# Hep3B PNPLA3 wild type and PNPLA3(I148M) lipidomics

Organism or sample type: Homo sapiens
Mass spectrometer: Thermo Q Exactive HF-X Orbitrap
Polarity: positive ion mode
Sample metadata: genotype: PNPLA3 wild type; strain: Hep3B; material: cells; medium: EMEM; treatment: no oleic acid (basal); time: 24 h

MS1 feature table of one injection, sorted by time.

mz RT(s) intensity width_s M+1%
736.5114 670 1.5e6 7 -
202.1428 670 1.4e6 9 -
202.1473 670 1.2e6 7 -
821.5880 671 2.7e6 7 -
1616.1614 671 2.6e6 11 138
1594.1048 671 1.9e6 8 -
732.1875 671 1.7e6 7 -
1522.0839 672 7.4e6 9 85
1552.0594 672 2.4e6 6 148
1430.0216 672 1.9e6 8 78
1476.0873 672 1.9e6 11 -
524.5039 673 1.9e6 4 -
1456.0364 674 6.7e6 7 99
842.5695 674 4.2e6 8 60
726.7929 675 2.1e6 17 -
506.4931 675 2.1e6 6 -
734.6654 675 1.6e6 6 -
1602.0739 676 2.8e6 10 141
1574.1152 676 3.1e6 8 89
1502.0369 676 2.3e6 4 -
1627.0811 678 6.6e6 5 102
1530.0605 678 1.7e6 5 -
1723.1052 678 1.5e6 6 -
762.5803 679 4.4e6 15 -
551.5033 679 4.2e6 7 43
341.3049 679 2.5e6 6 -
758.6964 679 2.1e6 10 -
1649.0890 679 2.0e6 6 110
1645.1265 680 7.2e6 9 108
909.5449 680 3.8e6 9 73
758.4651 680 2.8e6 17 64
1619.1117 680 2.7e6 8 127
1774.1227 680 2.7e6 5 98
772.7802 680 1.9e6 8 -
800.5437 681 1.0e6 12 -
778.5378 682 4.9e6 12 52
1671.1415 683 2.1e6 10 -
858.6004 683 1.4e6 10 -
1550.1150 683 6.1e6 10 86
1681.1190 683 1.1e6 6 -
1528.0586 684 2.5e6 9 104
1679.1103 684 1.8e6 5 -
1560.0935 684 1.4e6 5 -
1568.1598 685 3.1e6 21 -
1672.1457 685 2.3e6 8 -
1558.0868 685 1.7e6 4 -
850.5591 686 5.7e6 14 58
913.5800 686 4.0e6 4 53
1482.0537 686 2.8e6 7 -
758.1836 686 1.9e6 7 -
1576.1309 686 1.3e6 5 -
781.5552 687 7.3e6 22 -
758.6732 687 3.0e6 22 -
796.5243 687 1.9e6 18 -
1449.0698 687 1.7e6 10 -
1421.0152 687 1.6e6 10 57
738.3830 687 1.3e6 20 -
771.5138 687 7.9e5 4 -
752.5010 688 4.6e6 14 -
764.7082 688 4.5e6 10 -
784.5002 688 3.8e6 16 45
753.4899 688 2.1e6 18 -
792.0635 688 1.2e6 12 -
786.5471 688 9.3e5 7 -
1474.0843 689 6.3e6 8 94
791.0468 689 2.9e6 12 -
790.5761 689 2.8e6 18 65
778.2031 689 2.5e6 8 -
784.6511 689 2.2e6 11 -
765.7282 689 2.0e6 9 -
1509.0747 689 1.9e6 10 64
852.5655 689 1.8e6 6 -
758.9417 689 1.3e6 11 -
600.4677 689 1.1e6 9 -
1521.0895 689 1.0e6 6 -
707.4910 689 9.4e5 4 -
723.5101 690 6.4e6 8 54
1569.1650 690 3.0e6 11 -
788.5958 690 2.2e6 19 -
1448.0630 690 1.8e6 11 -
779.1913 690 1.3e6 16 -
1546.0966 690 7.4e5 3 152
1501.1026 690 5.2e6 11 58
738.5050 690 2.9e6 7 -
1450.0749 690 1.2e6 5 -
910.6313 690 1.2e6 10 -
607.3910 690 1.0e6 7 -
783.6148 690 9.7e5 6 -
702.6524 690 9.6e5 16 -
282.2789 690 9.1e5 10 -
718.6458 690 7.5e5 6 -
604.5375 691 3.5e6 12 25
1458.0528 691 2.5e6 5 77
1432.0377 691 2.0e6 5 79
816.5508 691 1.0e6 9 -
797.5264 691 8.0e5 10 -
1556.0783 692 2.4e6 8 -
668.6183 692 6.5e5 9 -
512.4150 692 6.3e5 9 -
764.7167 693 2.9e6 11 -
1571.1079 693 1.6e6 11 62
1530.0635 693 1.5e6 7 -
665.5981 693 9.9e5 14 -
828.6223 693 9.8e5 15 -
628.4983 693 7.1e5 16 -
1624.0785 694 1.8e6 8 113
636.4962 694 9.4e5 16 -
736.6581 694 9.3e5 6 -
854.5750 694 7.7e5 4 -
1554.0697 695 5.0e6 7 94
1527.1166 695 3.1e6 10 -
1484.0659 695 2.9e6 6 81
765.5259 695 2.0e6 12 -
802.6068 695 1.8e6 18 64
1596.1188 695 1.4e6 11 -
1557.0837 695 1.1e6 4 -
748.4929 695 9.7e5 5 -
666.6591 695 8.7e5 9 -
1533.0973 695 5.6e5 5 -
834.5288 696 3.1e6 10 58
816.5900 696 2.5e6 13 58
1578.0712 696 2.0e6 7 56
584.4730 696 1.3e6 19 -
1575.0731 696 1.0e6 6 -
846.5999 697 7.4e6 11 46
864.5702 697 2.1e6 19 46
1570.1027 697 1.7e6 14 -
1462.0812 697 8.6e5 5 122
672.5239 697 7.9e5 7 -
1546.0920 697 7.8e5 6 -
1488.0967 697 7.4e5 6 -
1597.1242 697 1.3e6 13 -
1650.0944 697 1.2e6 6 63
736.5664 697 7.8e5 8 -
1507.0817 697 7.5e5 5 -
728.5230 698 3.2e6 9 53
1580.0844 698 1.6e6 11 106
1532.0866 698 1.0e6 6 -
556.4414 698 9.3e5 13 -
1452.0989 698 9.2e5 6 -
818.5691 698 8.7e5 5 -
1479.1176 699 1.7e6 15 -
860.5404 699 1.6e6 8 61
687.6306 699 9.2e5 11 -
653.5496 700 4.3e6 9 30
1496.1488 700 1.3e6 17 -
714.9330 700 9.1e5 6 -
726.2405 700 7.7e5 10 -
699.6044 700 7.7e5 11 -
615.5345 702 2.5e6 7 55
892.5886 702 2.4e6 7 -
797.6512 702 9.8e5 7 -
1558.1030 702 9.4e5 5 -
776.5991 703 6.8e6 14 -
775.5469 703 4.7e6 9 -
1511.1749 703 4.3e6 9 88
759.6970 703 4.0e6 12 -
1473.1573 703 2.4e6 8 87
1505.1335 703 2.2e6 14 -
1485.1593 703 2.2e6 8 87
1478.1147 703 1.8e6 13 -
690.5422 703 1.7e6 12 -
1591.1651 703 1.4e6 3 -
733.5968 703 9.3e5 6 -
760.7127 703 1.7e6 15 -
875.5639 703 1.5e6 3 -
1466.1138 703 1.5e6 10 81
1537.1922 704 7.1e6 9 79
1506.2223 704 6.7e6 8 91
860.6162 704 5.6e6 17 55
893.5922 704 1.4e6 6 -
1480.1213 704 1.0e6 12 -
755.5416 705 5.6e6 14 -
1495.1407 705 2.0e6 4 -
886.6304 705 1.6e6 8 -
1593.1671 705 1.4e6 17 -
1499.1756 706 6.0e6 11 96
1504.1318 706 3.3e6 14 -
778.1985 706 2.5e6 18 -
777.6023 706 1.9e6 14 -
751.6003 706 1.9e6 10 -
1565.1386 706 1.2e6 10 -
1506.1357 706 1.2e6 6 -
753.9864 706 9.8e5 9 -
1591.1474 706 7.9e5 10 -
784.9914 706 7.3e5 12 -
826.5591 707 5.2e6 13 50
1531.1504 707 4.9e6 12 60
214.4400 707 2.6e6 19 -
1541.1339 707 1.6e6 20 -
678.5066 707 1.0e6 11 -
691.5098 707 7.5e5 7 -
1492.1309 708 4.1e6 10 64
1568.1625 708 2.9e6 15 105
822.5406 708 1.5e6 23 -
1559.1710 708 1.0e6 10 -
880.5907 709 5.4e6 7 50
830.5668 709 3.1e6 27 -
1561.1899 709 2.3e6 8 61
1594.1758 709 1.7e6 16 -
